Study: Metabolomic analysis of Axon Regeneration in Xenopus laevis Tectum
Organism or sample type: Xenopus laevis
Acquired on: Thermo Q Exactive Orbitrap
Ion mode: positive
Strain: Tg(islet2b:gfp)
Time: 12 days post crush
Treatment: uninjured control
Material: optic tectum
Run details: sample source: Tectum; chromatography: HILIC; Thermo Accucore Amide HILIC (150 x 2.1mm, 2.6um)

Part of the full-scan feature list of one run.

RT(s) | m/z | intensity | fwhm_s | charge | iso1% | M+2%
5 | 284.3307 | 4.6e7 | 4 | 1 | 21 | 2
5 | 74.0971 | 7.3e6 | 3 | 1 | 5 | -
5 | 332.3306 | 5.9e6 | 4 | 1 | 25 | 2
5 | 256.2995 | 4.1e6 | 4 | 1 | 16 | 1
5 | 167.1541 | 3.4e6 | 4 | 1 | 9 | -
5 | 298.3100 | 2.9e6 | 4 | 1 | 19 | -
5 | 113.1075 | 2.1e6 | 4 | 1 | 6 | -
5 | 279.0930 | 1.3e6 | 4 | 1 | 15 | -
5 | 300.3257 | 1.2e6 | 4 | 1 | 20 | -
10 | 102.0915 | 2.5e6 | 4 | - | - | -
11 | 284.3305 | 1.6e8 | 4 | 1 | 20 | 2
11 | 104.1072 | 1.4e8 | 7 | 1 | 6 | -
11 | 74.0970 | 3.3e7 | 4 | 1 | 4 | -
11 | 332.3304 | 2.2e7 | 4 | 1 | 24 | 3
11 | 304.2992 | 2.0e7 | 4 | 1 | 21 | 2
11 | 146.1173 | 1.7e7 | 3 | 1 | 7 | -
11 | 256.2993 | 1.5e7 | 4 | 1 | 17 | -
11 | 298.3098 | 1.1e7 | 3 | 1 | 21 | 2
11 | 279.0928 | 7.5e6 | 3 | 1 | 19 | -
11 | 167.1540 | 7.5e6 | 4 | 1 | 11 | -
11 | 105.0425 | 6.5e6 | 4 | 1 | 3 | -
11 | 113.1075 | 5.7e6 | 3 | 1 | 6 | -
11 | 118.1228 | 5.4e6 | 3 | 1 | 6 | -
11 | 352.1817 | 5.3e6 | 3 | 1 | 24 | -
11 | 203.1751 | 5.3e6 | 3 | 1 | 10 | -
11 | 282.3150 | 5.1e6 | 3 | 1 | 18 | 19
11 | 88.1125 | 5.0e6 | 3 | - | - | -
11 | 83.0609 | 5.0e6 | 4 | 1 | 4 | -
11 | 300.3255 | 4.8e6 | 4 | 1 | 19 | -
11 | 305.1564 | 4.7e6 | 4 | 1 | 12 | -
11 | 360.3616 | 4.5e6 | 4 | 1 | 26 | -
11 | 263.0884 | 4.0e6 | 4 | 1 | 17 | -
11 | 261.1304 | 3.6e6 | 4 | 1 | 10 | -
11 | 344.2271 | 3.5e6 | 4 | 1 | 14 | -
11 | 217.1043 | 3.2e6 | 4 | 1 | 8 | -
11 | 300.2010 | 3.1e6 | 4 | 1 | 12 | -
11 | 353.1446 | 3.1e6 | 4 | 1 | 20 | -
11 | 233.2008 | 3.1e6 | 4 | 1 | 16 | -
11 | 388.2531 | 3.1e6 | 4 | 1 | 15 | -
11 | 132.1018 | 3.0e6 | 3 | - | - | -
